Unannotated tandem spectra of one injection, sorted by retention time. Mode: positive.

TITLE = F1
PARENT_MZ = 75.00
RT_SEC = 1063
idx,Mass,rel_int
1,53.0008,11
2,53.0366,5
3,54.0048,5
4,56.0492,2
5,57.0536,3
6,58.0642,3
7,59.0494,100
8,60.0542,6
9,60.0796,5
10,61.0257,4
11,61.0380,8
12,69.0419,20
13,70.0640,6
14,72.0790,4
END

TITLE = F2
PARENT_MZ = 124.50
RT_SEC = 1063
idx,Mass,rel_int
1,55.0528,14
2,58.0644,61
3,59.0481,45
4,59.0722,13
5,65.0371,20
6,73.0627,20
7,77.0374,22
8,79.0540,14
9,91.0531,28
10,103.0478,13
11,114.0911,14
12,115.0496,14
13,117.0679,13
14,118.0842,100
15,119.0844,75
16,120.0821,12
17,121.0288,15
18,122.0927,14
END

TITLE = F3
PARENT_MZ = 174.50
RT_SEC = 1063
idx,Mass,rel_int
1,55.0530,15
2,59.0491,16
3,73.0644,28
4,77.0382,15
5,89.0583,15
6,93.0637,16
7,102.0892,15
8,105.0679,19
9,135.0419,48
10,135.0972,19
11,149.0215,56
12,152.1401,15
13,157.0872,23
14,158.1523,100
15,163.0372,15
16,163.1152,16
17,165.0759,14
18,170.0942,22
END

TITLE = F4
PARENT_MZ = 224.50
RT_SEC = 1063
idx,Mass,rel_int
1,69.0704,23
2,73.0664,22
3,77.0394,22
4,81.0708,24
5,91.0546,30
6,93.0711,39
7,95.0853,31
8,119.0506,19
9,123.0825,21
10,129.0678,20
11,131.0874,19
12,145.1004,21
13,149.0247,100
14,155.0696,19
15,177.1289,20
16,179.1446,73
17,205.1594,83
18,220.1785,22
END

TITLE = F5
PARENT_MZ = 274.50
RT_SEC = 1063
idx,Mass,rel_int
1,57.0710,4
2,67.0542,2
3,81.0702,3
4,95.0863,3
5,107.0853,2
6,121.0298,3
7,149.0241,100
8,150.0281,15
9,201.0476,3
10,205.0862,7
11,253.2207,6
12,255.1856,2
13,256.3024,16
14,257.3054,3
15,259.1934,2
16,270.2797,3
17,270.3167,9
18,271.3217,3
END

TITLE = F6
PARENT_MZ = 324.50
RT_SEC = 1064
idx,Mass,rel_int
1,91.0525,4
2,119.0840,11
3,147.0800,100
4,148.0827,15
5,277.2160,4
6,279.2313,2
7,289.2211,2
8,295.2286,2
9,304.3005,13
10,305.3048,3
11,307.2354,2
12,309.2409,4
13,317.1174,3
END

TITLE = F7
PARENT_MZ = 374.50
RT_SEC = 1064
idx,Mass,rel_int
1,107.0694,13
2,119.0862,14
3,147.0803,100
4,148.0843,22
5,149.0237,38
6,259.1740,13
7,275.2582,17
8,335.2821,15
9,337.2753,22
10,351.1898,18
11,351.2857,14
12,355.0724,20
13,355.2781,14
14,365.2242,12
15,365.2761,13
16,367.1965,11
17,371.1122,38
18,371.2564,33
END

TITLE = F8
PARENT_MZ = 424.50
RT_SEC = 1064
idx,Mass,rel_int
1,59.0595,76
2,85.0270,74
3,147.0778,100
4,371.2645,37
5,383.2604,28
6,385.3098,32
7,389.2668,34
8,402.3315,44
9,403.1519,55
10,404.1334,40
11,406.2817,37
12,407.1928,39
13,410.3229,30
14,411.2510,36
15,414.2007,69
16,417.2582,37
17,419.2197,26
18,419.3253,26
END

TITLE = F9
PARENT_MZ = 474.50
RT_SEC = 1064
idx,Mass,rel_int
1,86.0972,6
2,104.1070,35
3,105.1107,3
4,125.0015,8
5,166.0637,4
6,184.0739,100
7,185.0779,16
8,186.0811,3
9,258.1123,6
10,313.2774,14
11,314.2790,3
12,339.2898,3
13,341.0180,3
14,419.2599,4
15,429.0895,3
16,445.1227,3
END

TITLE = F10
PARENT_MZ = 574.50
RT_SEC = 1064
idx,Mass,rel_int
1,104.1058,5
2,162.9553,8
3,184.0728,10
4,496.3371,12
5,501.2394,30
6,502.2432,9
7,503.2419,5
8,518.3205,6
9,525.2359,7
10,560.3131,100
11,561.3201,47
12,562.3121,21
13,563.3159,7
14,566.2667,4
15,568.3364,10
16,569.3270,5
17,570.3524,29
18,571.3580,13
END

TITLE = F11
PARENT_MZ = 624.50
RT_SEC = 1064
idx,Mass,rel_int
1,355.0697,19
2,475.2252,10
3,534.2950,43
4,535.2980,12
5,557.1631,12
6,560.3108,14
7,605.3624,8
8,608.2997,18
9,609.3214,10
10,610.1852,31
11,611.1832,20
12,612.1844,14
13,614.1806,15
14,616.1775,100
15,617.1793,43
16,618.1768,10
17,618.4156,13
18,619.4241,7
END

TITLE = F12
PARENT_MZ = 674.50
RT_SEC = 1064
idx,Mass,rel_int
1,147.0784,21
2,349.1360,11
3,429.0899,14
4,534.2921,66
5,535.3009,18
6,536.2938,9
7,560.3099,13
8,610.1437,9
9,616.1750,100
10,617.1752,47
11,618.1804,16
12,638.1575,9
13,652.4346,11
14,654.1314,28
15,655.1299,11
16,656.3485,10
17,657.3375,11
18,665.4001,19
END

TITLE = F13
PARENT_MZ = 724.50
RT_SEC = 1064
idx,Mass,rel_int
1,184.0750,100
2,371.1119,14
3,387.0945,34
4,534.2953,61
5,535.3110,15
6,560.3167,20
7,561.3126,11
8,584.3228,10
9,682.4709,11
10,703.5767,99
11,704.5800,78
12,707.4695,14
13,708.4630,13
14,709.4279,22
15,711.4261,11
16,716.3815,12
17,719.2712,11
18,722.4194,16
END

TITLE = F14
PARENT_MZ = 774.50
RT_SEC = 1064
idx,Mass,rel_int
1,184.0745,28
2,387.0857,15
3,534.2895,100
4,535.2993,27
5,560.3084,37
6,561.3153,14
7,616.1760,18
8,752.5676,15
9,754.4359,16
10,756.0917,15
11,756.5438,29
12,758.2149,35
13,759.2142,18
14,760.2158,15
15,761.2158,15
16,766.4680,18
17,767.5320,26
18,771.4178,14
END

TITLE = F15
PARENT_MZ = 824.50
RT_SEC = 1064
idx,Mass,rel_int
1,184.0731,11
2,475.2141,13
3,518.3241,47
4,534.2988,100
5,535.3055,21
6,536.3007,16
7,560.3138,23
8,804.5721,43
9,805.5839,20
10,806.5806,33
11,807.5745,28
12,808.6053,11
13,813.5070,12
14,814.4556,12
15,816.0583,14
16,816.6301,12
17,818.5369,20
18,819.4885,14
END

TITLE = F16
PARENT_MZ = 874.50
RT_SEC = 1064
idx,Mass,rel_int
1,518.3218,27
2,519.3295,12
3,534.2949,100
4,535.3042,24
5,536.2893,10
6,544.3356,29
7,560.3089,31
8,584.3170,11
9,851.0014,15
10,854.5132,10
11,855.5280,11
12,859.4156,12
13,860.5153,12
14,862.5659,10
15,863.5078,10
16,865.5195,18
17,869.4836,11
18,871.4601,11
END

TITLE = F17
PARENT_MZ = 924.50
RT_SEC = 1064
idx,Mass,rel_int
1,475.2311,10
2,518.3273,26
3,526.5322,9
4,534.2972,100
5,535.3031,31
6,536.3021,11
7,560.3200,32
8,616.1818,14
9,905.9515,10
10,907.4474,10
11,907.5614,10
12,910.4666,15
13,911.6129,11
14,912.5185,10
15,913.5142,14
16,915.4775,9
17,915.9797,10
18,917.5910,13
END

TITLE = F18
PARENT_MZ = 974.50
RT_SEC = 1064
idx,Mass,rel_int
1,496.3352,12
2,518.3244,17
3,534.2958,75
4,535.2929,25
5,536.2954,11
6,560.3149,22
7,561.3115,8
8,616.1782,70
9,617.1772,38
10,951.5317,8
11,952.4315,9
12,957.6022,11
13,959.4153,8
14,962.3149,11
15,963.3267,9
16,964.3039,100
17,965.2977,58
18,966.3083,28
END

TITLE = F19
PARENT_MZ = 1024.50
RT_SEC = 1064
idx,Mass,rel_int
1,496.3428,13
2,518.3223,17
3,522.3621,11
4,534.2935,100
5,535.2988,31
6,536.3018,15
7,560.3156,19
8,616.1822,11
9,1002.2564,14
10,1002.5746,13
11,1002.8604,10
12,1009.5109,14
13,1013.6415,42
14,1014.6481,16
15,1015.6373,12
16,1017.6840,51
17,1018.6923,20
18,1019.6749,13
END

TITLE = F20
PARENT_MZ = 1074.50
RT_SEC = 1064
idx,Mass,rel_int
1,518.3208,14
2,534.2946,100
3,535.2957,19
4,536.2853,12
5,560.3088,33
6,976.1415,8
7,1050.7244,18
8,1054.5920,13
9,1055.6351,19
10,1056.6561,37
11,1057.5071,11
12,1059.6066,12
13,1062.6886,14
14,1063.7026,9
15,1066.5912,10
16,1066.6769,9
17,1070.6733,14
18,1071.5919,8
END

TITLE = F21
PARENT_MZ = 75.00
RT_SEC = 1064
idx,Mass,rel_int
1,53.0022,9
2,53.0375,4
3,54.0019,4
4,55.0530,9
5,56.0485,6
6,57.0343,3
7,58.0639,8
8,59.0493,100
9,60.0494,6
10,60.0787,8
11,61.0297,10
12,63.0226,3
13,65.0376,5
14,69.0443,20
15,70.0678,5
16,72.0463,5
17,72.0823,4
18,73.0667,3
END

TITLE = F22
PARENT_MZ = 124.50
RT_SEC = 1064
idx,Mass,rel_int
1,58.0637,81
2,59.0476,42
3,59.0708,33
4,65.0375,39
5,72.0778,24
6,73.0629,36
7,77.0377,23
8,78.0374,16
9,79.0538,25
10,91.0517,51
11,93.0592,19
12,107.0700,41
13,108.0777,17
14,118.0852,100
15,119.0856,80
16,120.0854,17
17,121.0300,31
18,122.0954,19
END

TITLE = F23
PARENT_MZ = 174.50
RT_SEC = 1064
idx,Mass,rel_int
1,73.0661,31
2,77.0388,15
3,91.0548,16
4,102.0920,24
5,105.0699,22
6,107.0503,15
7,121.0969,15
8,133.0690,30
9,135.0427,48
10,135.1058,22
11,149.0253,73
12,149.1104,17
13,157.0876,16
14,158.0982,20
15,158.1553,100
16,163.0400,23
17,163.1176,23
18,170.0961,29
END

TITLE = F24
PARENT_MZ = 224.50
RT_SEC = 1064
idx,Mass,rel_int
1,55.0545,13
2,77.0392,14
3,91.0562,17
4,93.0700,15
5,105.0717,18
6,133.1025,13
7,149.0249,70
8,159.0662,25
9,165.0577,18
10,175.1505,13
11,179.1440,100
12,180.1471,19
13,205.1594,88
14,207.1608,24
15,217.1100,25
16,219.1791,23
17,220.1843,34
18,222.1199,16
END

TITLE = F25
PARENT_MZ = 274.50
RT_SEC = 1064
idx,Mass,rel_int
1,57.0708,4
2,81.0704,5
3,95.0866,5
4,121.0299,4
5,123.1166,3
6,149.0234,100
7,150.0266,13
8,201.0481,3
9,205.0870,5
10,221.1154,2
11,249.1909,2
12,253.2160,5
13,256.2988,13
14,257.2102,3
15,261.2172,3
16,270.2780,3
17,270.3141,15
18,271.3204,5
END

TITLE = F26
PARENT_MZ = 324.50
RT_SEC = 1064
idx,Mass,rel_int
1,91.0543,3
2,117.0704,2
3,119.0857,11
4,147.0810,100
5,148.0841,13
6,277.2163,4
7,279.2316,2
8,291.2379,2
9,295.2335,3
10,304.3007,17
11,305.3021,3
12,307.2321,2
13,309.2447,4
14,314.3396,2
15,317.1182,2
END

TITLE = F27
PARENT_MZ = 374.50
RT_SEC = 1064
idx,Mass,rel_int
1,135.1196,12
2,147.0814,100
3,148.0860,19
4,149.0240,45
5,275.2619,17
6,303.2329,13
7,319.2630,15
8,335.2811,24
9,337.2773,15
10,341.2534,18
11,351.1887,18
12,353.2575,13
13,355.0724,15
14,359.3275,12
15,363.1880,13
16,366.2488,15
17,371.1183,17
18,371.2580,31
END

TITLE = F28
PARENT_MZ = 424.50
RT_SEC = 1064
idx,Mass,rel_int
1,59.0609,34
2,85.0296,100
3,147.0807,54
4,371.2597,30
5,389.2743,31
6,402.3275,22
7,403.1461,36
8,407.2734,28
9,408.2798,33
10,409.2881,40
11,411.2558,35
12,411.3299,30
13,413.2965,23
14,414.1958,25
15,415.3063,23
16,417.2599,20
17,419.3369,22
18,421.3072,27
END

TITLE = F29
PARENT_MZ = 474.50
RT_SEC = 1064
idx,Mass,rel_int
1,86.0973,6
2,104.1076,31
3,105.1113,2
4,125.0008,9
5,166.0643,4
6,184.0740,100
7,185.0774,15
8,186.0788,3
9,258.1124,6
10,313.2763,13
11,314.2786,3
12,339.2927,3
13,341.0201,4
14,419.2575,7
15,429.0900,2
16,445.1232,4
END

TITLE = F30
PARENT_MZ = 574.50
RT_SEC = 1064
idx,Mass,rel_int
1,104.1055,6
2,162.9553,7
3,184.0739,10
4,496.3406,5
5,501.2377,28
6,502.2393,9
7,518.3276,5
8,525.2357,5
9,552.3464,5
10,560.3121,100
11,561.3181,45
12,562.3157,23
13,563.3227,8
14,568.3451,7
15,569.3189,8
16,570.3561,39
17,571.3641,18
18,572.3598,6
END

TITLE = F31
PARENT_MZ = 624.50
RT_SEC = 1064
idx,Mass,rel_int
1,355.0689,16
2,356.0705,8
3,534.2969,36
4,535.3008,12
5,557.1567,8
6,560.3093,14
7,608.3086,21
8,609.3070,10
9,610.1863,32
10,611.1805,20
11,612.1815,12
12,613.1913,7
13,614.1765,12
14,616.1791,100
15,617.1776,45
16,618.1813,11
17,618.4165,11
18,619.4224,6
END

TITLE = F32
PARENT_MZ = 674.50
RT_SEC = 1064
idx,Mass,rel_int
1,147.0811,15
2,387.0904,11
3,534.2897,65
4,535.2985,12
5,536.2951,10
6,610.1459,13
7,614.1853,11
8,616.1765,100
9,617.1839,51
10,618.1965,13
11,654.1418,27
12,654.4371,13
13,655.1371,12
14,656.3793,12
15,661.1823,10
16,661.3928,11
17,662.4315,13
18,672.1439,10
END

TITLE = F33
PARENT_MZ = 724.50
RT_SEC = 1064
idx,Mass,rel_int
1,184.0733,66
2,387.0850,34
3,534.2966,36
4,535.2979,12
5,560.3207,13
6,561.3126,8
7,655.1358,16
8,682.4485,9
9,701.1443,8
10,701.3886,9
11,703.5728,100
12,704.5685,46
13,705.5880,13
14,706.5361,10
15,709.4243,26
16,715.4430,8
17,718.4435,12
18,720.3904,8
END

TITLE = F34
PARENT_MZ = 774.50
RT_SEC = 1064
idx,Mass,rel_int
1,184.0749,34
2,475.2253,21
3,534.2960,100
4,535.3042,19
5,560.3124,40
6,751.4797,18
7,752.4960,18
8,753.4568,38
9,754.4800,26
10,756.5560,32
11,757.3632,17
12,758.2244,37
13,759.2294,28
14,760.2204,29
15,761.3944,25
16,770.4608,17
17,771.4186,32
18,772.5001,31
END

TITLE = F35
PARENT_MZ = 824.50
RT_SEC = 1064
idx,Mass,rel_int
1,184.0715,13
2,475.2295,14
3,518.3123,41
4,519.3275,12
5,534.2927,100
6,535.2974,39
7,536.2972,11
8,560.3106,22
9,561.3026,10
10,785.4418,11
11,804.5598,62
12,805.5643,38
13,806.5560,61
14,807.5574,22
15,818.3647,13
16,819.4296,12
17,820.5290,11
18,824.4990,11
END

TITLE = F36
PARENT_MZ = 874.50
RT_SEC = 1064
idx,Mass,rel_int
1,518.3246,23
2,519.3287,13
3,534.2971,100
4,535.3031,22
5,536.2914,12
6,544.3527,18
7,560.3149,37
8,561.3198,12
9,577.5256,12
10,578.5243,13
11,616.1822,11
12,620.4437,11
13,853.4561,10
14,855.4910,10
15,864.5076,11
16,869.5016,13
17,871.5471,11
18,872.3997,13
END

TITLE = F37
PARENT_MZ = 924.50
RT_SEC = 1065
idx,Mass,rel_int
1,518.3227,14
2,534.2954,100
3,535.2953,11
4,536.2999,13
5,560.3228,28
6,584.2955,16
7,616.1978,13
8,766.3268,12
9,903.5293,14
10,905.4769,13
11,906.2566,12
12,907.5773,10
13,911.4639,17
14,912.4738,14
15,913.4905,10
16,914.4758,10
17,916.4769,11
18,920.6758,14
END

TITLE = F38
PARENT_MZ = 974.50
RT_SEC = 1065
idx,Mass,rel_int
1,496.3412,9
2,518.3211,33
3,534.2940,75
4,535.2962,23
5,560.3075,26
6,616.1736,99
7,617.1763,50
8,618.1815,10
9,958.6618,9
10,962.3035,10
11,963.3502,8
12,964.1873,10
13,964.3024,100
14,965.3099,63
15,966.3060,30
16,968.4099,13
17,969.3834,10
18,972.1052,8
END

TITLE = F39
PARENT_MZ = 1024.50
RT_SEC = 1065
idx,Mass,rel_int
1,496.3391,16
2,518.3184,22
3,534.2927,100
4,535.2910,31
5,536.2998,10
6,544.3458,9
7,560.3059,26
8,1002.2757,13
9,1006.0850,12
10,1007.5684,11
11,1009.5065,12
12,1010.6329,9
13,1012.6686,11
14,1013.6307,10
15,1016.6465,19
16,1017.6699,41
17,1018.6829,17
18,1022.4540,9
END

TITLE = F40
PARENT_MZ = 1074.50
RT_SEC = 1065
idx,Mass,rel_int
1,518.3250,16
2,534.2940,100
3,535.2987,32
4,560.3167,34
5,584.2890,11
6,1040.9443,11
7,1054.5037,11
8,1054.6200,15
9,1055.6422,18
10,1056.6694,12
11,1057.6842,13
12,1058.5011,11
13,1059.6154,11
14,1061.6514,11
15,1064.6069,15
16,1065.6810,13
17,1068.6188,10
18,1069.4012,14
END

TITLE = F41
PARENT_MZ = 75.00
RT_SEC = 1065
idx,Mass,rel_int
1,51.0219,2
2,53.0030,9
3,53.0385,8
4,54.0369,2
5,56.0486,7
6,58.0631,5
7,59.0481,100
8,60.0480,10
9,60.0801,5
10,61.0263,11
11,65.0383,6
12,69.0433,15
13,70.0599,4
14,71.0611,3
15,72.0804,9
16,73.0619,5
END

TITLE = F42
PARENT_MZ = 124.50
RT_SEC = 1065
idx,Mass,rel_int
1,58.0658,100
2,59.0505,33
3,59.0725,18
4,65.0388,32
5,67.0550,10
6,72.0807,15
7,73.0651,22
8,77.0400,28
9,79.0549,11
10,80.0517,10
11,81.0711,13
12,91.0545,35
13,93.0594,15
14,107.0731,12
15,114.0907,9
16,117.0734,10
17,118.0875,92
18,119.0867,46
END

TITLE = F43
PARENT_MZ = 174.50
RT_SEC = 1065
idx,Mass,rel_int
1,59.0494,14
2,73.0664,16
3,91.0550,14
4,102.0931,17
5,107.0509,22
6,117.0656,19
7,118.0631,14
8,133.0664,16
9,135.0458,31
10,135.0965,17
11,149.0259,56
12,149.1222,15
13,150.0307,14
14,152.1452,18
15,158.1551,100
16,163.0420,15
17,163.1196,17
18,170.0952,15
END

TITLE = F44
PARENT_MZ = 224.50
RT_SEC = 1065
idx,Mass,rel_int
1,93.0690,20
2,121.0298,20
3,121.0645,18
4,133.0988,17
5,149.0226,94
6,159.0651,20
7,165.0554,26
8,177.0517,23
9,179.1409,100
10,180.1465,27
11,193.1586,18
12,205.1572,45
13,207.1625,22
14,208.1270,19
15,211.1671,19
16,214.2484,18
17,217.1053,29
18,219.1699,17
END

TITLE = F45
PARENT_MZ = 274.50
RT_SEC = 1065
idx,Mass,rel_int
1,57.0689,3
2,81.0683,3
3,121.0268,4
4,149.0221,100
5,149.1306,3
6,150.0253,12
7,201.0453,3
8,205.0856,7
9,221.1146,3
10,251.1898,3
11,253.2191,4
12,256.2977,9
13,257.2149,2
14,257.2985,3
15,267.1973,2
16,270.3135,18
17,271.3118,3
END

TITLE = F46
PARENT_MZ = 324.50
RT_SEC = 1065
idx,Mass,rel_int
1,91.0534,3
2,119.0847,10
3,147.0794,100
4,148.0825,17
5,212.2338,2
6,267.2279,3
7,277.2175,3
8,291.2495,3
9,295.2295,2
10,297.2393,2
11,304.2989,18
12,305.3045,6
13,309.2430,5
END

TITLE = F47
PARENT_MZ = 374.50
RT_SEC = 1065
idx,Mass,rel_int
1,133.1004,16
2,147.0815,100
3,148.0837,24
4,149.0243,40
5,259.1659,15
6,275.2591,19
7,309.2432,18
8,333.2604,15
9,335.2798,32
10,337.2779,22
11,349.1361,17
12,351.1967,19
13,355.2866,21
14,365.2234,23
15,366.2501,13
16,367.2345,15
17,371.1183,35
18,371.2635,20
END

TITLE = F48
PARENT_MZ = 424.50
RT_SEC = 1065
idx,Mass,rel_int
1,59.0608,17
2,60.0810,14
3,85.0294,100
4,133.0938,14
5,147.0801,34
6,319.2891,20
7,371.2542,17
8,387.2900,16
9,400.3434,18
10,401.2993,15
11,403.1447,34
12,406.2661,15
13,407.2758,14
14,408.2918,17
15,411.2564,20
16,414.1998,38
17,419.3544,15
18,422.3397,16
END

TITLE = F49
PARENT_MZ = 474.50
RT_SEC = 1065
idx,Mass,rel_int
1,86.0970,5
2,104.1071,31
3,105.1102,2
4,125.0006,7
5,166.0634,3
6,184.0739,100
7,185.0776,12
8,258.1109,4
9,313.2780,12
10,314.2824,2
11,339.2889,3
12,341.0176,3
13,419.2592,4
14,429.0922,2
15,445.1181,3
16,472.3407,2
END

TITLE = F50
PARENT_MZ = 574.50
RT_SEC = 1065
idx,Mass,rel_int
1,104.1063,8
2,162.9540,9
3,184.0731,16
4,501.2372,32
5,502.2370,6
6,518.3165,5
7,525.2381,5
8,553.3442,5
9,560.3083,100
10,561.3206,55
11,562.3141,24
12,563.3127,7
13,567.1686,6
14,568.3310,5
15,569.3261,8
16,570.3528,49
17,571.3505,19
18,572.3605,5
END

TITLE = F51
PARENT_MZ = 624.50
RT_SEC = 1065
idx,Mass,rel_int
1,221.0910,7
2,355.0735,27
3,356.0722,11
4,357.0669,8
5,534.3000,32
6,535.3065,9
7,560.3193,14
8,608.3091,24
9,609.3234,12
10,610.1843,43
11,611.1871,27
12,612.1918,19
13,613.1920,13
14,614.1902,8
15,616.1785,100
16,617.1822,46
17,618.1872,17
18,618.4189,10
END

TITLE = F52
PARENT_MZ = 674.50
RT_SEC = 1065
idx,Mass,rel_int
1,147.0799,18
2,355.0739,12
3,429.0838,21
4,430.0845,14
5,534.2866,52
6,535.2925,21
7,560.3135,19
8,615.3684,12
9,616.1715,100
10,617.1718,52
11,618.1688,12
12,654.1282,24
13,655.1498,14
14,657.3551,25
15,661.1771,17
16,665.3676,16
17,666.3807,12
18,667.3663,12
END

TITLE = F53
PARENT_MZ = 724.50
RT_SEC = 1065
idx,Mass,rel_int
1,184.0742,62
2,371.1155,10
3,387.0954,17
4,534.2988,34
5,560.3189,13
6,655.1493,8
7,656.1230,10
8,682.4692,16
9,701.4286,10
10,702.3889,10
11,703.5743,100
12,704.5723,54
13,705.5875,21
14,709.4058,21
15,710.4076,9
16,716.3450,8
17,716.4797,10
18,721.3668,10
END

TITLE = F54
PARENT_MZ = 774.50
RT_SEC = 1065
idx,Mass,rel_int
1,184.0743,34
2,475.2209,25
3,534.2944,100
4,535.2994,24
5,560.3212,38
6,561.3144,24
7,751.4991,25
8,753.4525,34
9,756.5302,34
10,757.5513,30
11,758.2250,33
12,759.2236,44
13,759.4900,30
14,760.2170,39
15,766.6459,23
16,767.5538,35
17,769.5502,28
18,771.4124,24
END

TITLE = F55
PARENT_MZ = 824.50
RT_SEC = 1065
idx,Mass,rel_int
1,184.0741,17
2,475.2282,24
3,518.3184,33
4,519.3240,21
5,534.2952,100
6,535.2907,34
7,560.3152,28
8,804.5674,72
9,805.5772,35
10,806.5723,75
11,807.5121,20
12,807.5878,23
13,810.5255,20
14,813.5085,21
15,814.5462,16
16,818.4675,19
17,819.5030,16
18,820.5519,15
END

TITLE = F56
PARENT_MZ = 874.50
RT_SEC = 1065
idx,Mass,rel_int
1,475.2163,18
2,518.3209,38
3,534.2952,100
4,535.2971,35
5,536.2856,18
6,544.3289,50
7,560.3137,56
8,561.3193,19
9,577.5230,17
10,616.1760,26
11,851.2967,17
12,860.4886,24
13,863.4397,21
14,863.5215,18
15,866.4553,17
16,867.4184,18
17,869.4919,22
18,871.5676,16
END

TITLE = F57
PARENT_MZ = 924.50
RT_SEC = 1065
idx,Mass,rel_int
1,501.2359,14
2,518.3216,19
3,519.3278,16
4,534.2940,100
5,535.3019,23
6,560.3069,39
7,616.1583,13
8,692.3817,15
9,752.3030,12
10,906.4134,16
11,908.2735,17
12,909.4885,16
13,914.5551,15
14,917.3816,12
15,917.5165,13
16,919.0049,12
17,919.4231,16
18,921.9880,16
END

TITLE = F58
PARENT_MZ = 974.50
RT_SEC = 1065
idx,Mass,rel_int
1,496.3321,11
2,518.3248,18
3,534.2916,67
4,535.2911,28
5,536.2957,8
6,560.3070,38
7,561.3266,11
8,616.1719,100
9,617.1790,44
10,958.1760,9
11,960.5553,9
12,961.5479,8
13,962.3196,8
14,964.2980,93
15,965.3096,55
16,965.9174,8
17,966.3108,30
18,970.1932,14
END

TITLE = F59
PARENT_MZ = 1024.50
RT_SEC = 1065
idx,Mass,rel_int
1,518.3141,20
2,522.3532,14
3,534.2953,100
4,535.2909,35
5,536.2925,17
6,544.3371,15
7,560.3082,39
8,584.3138,17
9,1005.5313,22
10,1009.5594,14
11,1011.5826,17
12,1012.0689,17
13,1012.6572,16
14,1014.6700,15
15,1016.6680,14
16,1017.6772,42
17,1018.7271,20
18,1021.5075,16
END

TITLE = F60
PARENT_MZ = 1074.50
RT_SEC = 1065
idx,Mass,rel_int
1,518.3228,15
2,534.2983,100
3,535.3005,23
4,560.3096,40
5,1051.3556,16
6,1055.6503,16
7,1056.6514,15
8,1056.7063,16
9,1057.4791,15
10,1058.0961,24
11,1058.6152,15
12,1061.5801,14
13,1061.6482,13
14,1062.6349,13
15,1064.4933,18
16,1065.6901,20
17,1068.5508,15
18,1070.5770,18
END

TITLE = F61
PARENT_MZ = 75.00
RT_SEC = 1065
idx,Mass,rel_int
1,51.0219,2
2,53.0008,18
3,53.0356,4
4,55.0512,5
5,56.0492,3
6,58.0286,6
7,59.0480,100
8,60.0430,14
9,60.0804,16
10,61.0305,10
11,66.0423,3
12,69.0436,23
13,70.0629,5
14,72.0386,4
END

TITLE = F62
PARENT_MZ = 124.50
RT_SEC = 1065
idx,Mass,rel_int
1,58.0655,86
2,59.0501,42
3,59.0730,14
4,65.0391,27
5,72.0823,12
6,73.0658,31
7,77.0382,14
8,79.0537,11
9,91.0542,29
10,93.0595,15
11,107.0747,13
12,108.0808,13
13,117.0687,12
14,118.0870,100
15,119.0862,67
16,120.0868,12
17,121.0314,23
18,122.0967,13
END

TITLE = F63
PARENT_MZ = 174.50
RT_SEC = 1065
idx,Mass,rel_int
1,59.0498,19
2,73.0661,26
3,77.0391,17
4,79.0532,15
5,81.0705,15
6,91.0550,15
7,93.0638,21
8,106.0687,16
9,115.0533,16
10,133.0642,14
11,135.0449,40
12,135.1002,17
13,149.0244,56
14,149.1245,16
15,158.0957,14
16,158.1546,100
17,162.1126,14
18,163.0406,14
END

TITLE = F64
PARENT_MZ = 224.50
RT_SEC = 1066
idx,Mass,rel_int
1,93.0681,12
2,123.0800,15
3,133.0992,11
4,145.1012,10
5,149.0222,59
6,159.0658,19
7,165.0556,16
8,177.1276,12
9,179.1030,13
10,179.1415,100
11,180.1440,15
12,193.1556,15
13,205.1564,58
14,206.1611,10
15,207.1771,10
16,217.1042,14
17,219.1755,16
18,220.1781,19
END

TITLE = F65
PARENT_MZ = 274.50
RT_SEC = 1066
idx,Mass,rel_int
1,57.0699,4
2,67.0546,2
3,95.0865,3
4,109.1007,2
5,121.0286,4
6,149.0238,100
7,150.0262,12
8,201.0449,3
9,205.0862,7
10,221.1167,5
11,253.2158,6
12,255.2315,3
13,256.3002,13
14,257.2120,4
15,257.3044,2
16,270.2630,2
17,270.3173,18
18,271.3188,4
END

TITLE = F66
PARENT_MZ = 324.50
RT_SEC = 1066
idx,Mass,rel_int
1,91.0547,4
2,95.0843,2
3,119.0861,12
4,147.0813,100
5,148.0845,19
6,212.2356,3
7,277.2179,5
8,279.2307,2
9,291.2519,4
10,293.2005,3
11,295.2307,3
12,304.3018,20
13,305.3034,6
14,309.1855,3
15,309.2424,6
16,312.3269,3
17,317.1155,3
18,320.3003,2
END

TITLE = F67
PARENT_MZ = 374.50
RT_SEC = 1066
idx,Mass,rel_int
1,147.0795,100
2,148.0858,24
3,149.0240,59
4,195.1318,17
5,275.2547,20
6,319.2587,20
7,335.2850,27
8,337.2794,31
9,339.2648,16
10,351.1972,29
11,352.3061,19
12,353.2341,27
13,355.0754,25
14,363.2985,19
15,365.2092,34
16,367.2569,17
17,371.1065,25
18,371.2546,29
END

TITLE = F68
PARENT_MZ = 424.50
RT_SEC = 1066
idx,Mass,rel_int
1,59.0599,13
2,85.0271,100
3,133.0952,13
4,144.1013,15
5,147.0806,34
6,185.1180,17
7,319.2830,20
8,357.2435,15
9,389.2773,15
10,395.2878,16
11,401.3055,12
12,403.1456,15
13,407.1914,20
14,409.1826,13
15,409.2809,21
16,410.3131,12
17,413.3081,16
18,414.2010,28
END

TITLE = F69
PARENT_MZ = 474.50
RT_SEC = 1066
idx,Mass,rel_int
1,86.0955,6
2,104.1064,32
3,105.1084,3
4,124.9987,7
5,166.0616,4
6,184.0724,100
7,185.0752,15
8,258.1102,4
9,313.2726,12
10,314.2742,4
11,339.2861,2
12,341.0154,5
13,419.2559,3
14,429.0850,3
15,429.3237,3
16,445.1220,4
17,447.3443,3
18,459.3347,3
END

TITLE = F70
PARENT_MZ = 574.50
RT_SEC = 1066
idx,Mass,rel_int
1,104.1096,6
2,162.9552,6
3,184.0732,14
4,496.3327,4
5,501.2345,25
6,502.2379,8
7,525.2430,4
8,552.3412,6
9,559.4685,5
10,560.3098,100
11,561.3181,48
12,562.3140,23
13,563.3159,8
14,568.3375,6
15,569.3230,8
16,570.3535,53
17,571.3573,22
18,572.3683,8
END

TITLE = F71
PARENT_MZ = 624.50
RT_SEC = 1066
idx,Mass,rel_int
1,221.0847,8
2,355.0709,29
3,356.0704,15
4,534.2964,30
5,535.2957,10
6,549.2383,8
7,560.3120,13
8,608.3105,39
9,609.3090,16
10,610.1845,48
11,611.1853,32
12,612.1761,23
13,613.1764,10
14,614.1799,14
15,616.1762,100
16,617.1784,49
17,618.1794,14
18,618.4048,14
END

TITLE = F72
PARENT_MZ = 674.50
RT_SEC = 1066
idx,Mass,rel_int
1,147.0812,13
2,387.0842,12
3,429.0903,17
4,430.0911,10
5,518.3204,10
6,534.2948,58
7,560.3123,13
8,614.1749,11
9,616.1791,100
10,617.1780,39
11,654.1317,30
12,655.1280,15
13,660.3871,11
14,660.4843,11
15,665.3478,10
16,665.3899,21
17,666.3945,16
18,667.3931,10
END

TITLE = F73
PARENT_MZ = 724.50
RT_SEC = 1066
idx,Mass,rel_int
1,184.0733,73
2,371.1142,13
3,387.0901,16
4,534.2966,30
5,535.2993,15
6,560.3104,24
7,616.1631,11
8,655.1253,12
9,701.1515,13
10,702.3943,13
11,703.5685,100
12,704.5742,60
13,706.5942,15
14,708.4097,14
15,709.4004,20
16,710.4208,18
17,715.5173,12
18,722.4446,14
END

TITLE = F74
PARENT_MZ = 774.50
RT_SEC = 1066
idx,Mass,rel_int
1,184.0737,37
2,475.2135,23
3,518.3320,24
4,534.2907,100
5,535.3041,43
6,560.3112,48
7,616.1780,39
8,753.4283,59
9,754.4777,38
10,756.5498,63
11,757.3645,24
12,757.5625,37
13,758.2167,41
14,758.5629,31
15,759.2139,47
16,760.2239,33
17,765.4728,24
18,771.4357,25
END

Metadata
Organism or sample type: Homo sapiens
Mass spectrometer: TripleTOF 5600+
Method: SWATH positive mode
Material: serum
Clinical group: NASH with hepatocellular carcinoma
Project: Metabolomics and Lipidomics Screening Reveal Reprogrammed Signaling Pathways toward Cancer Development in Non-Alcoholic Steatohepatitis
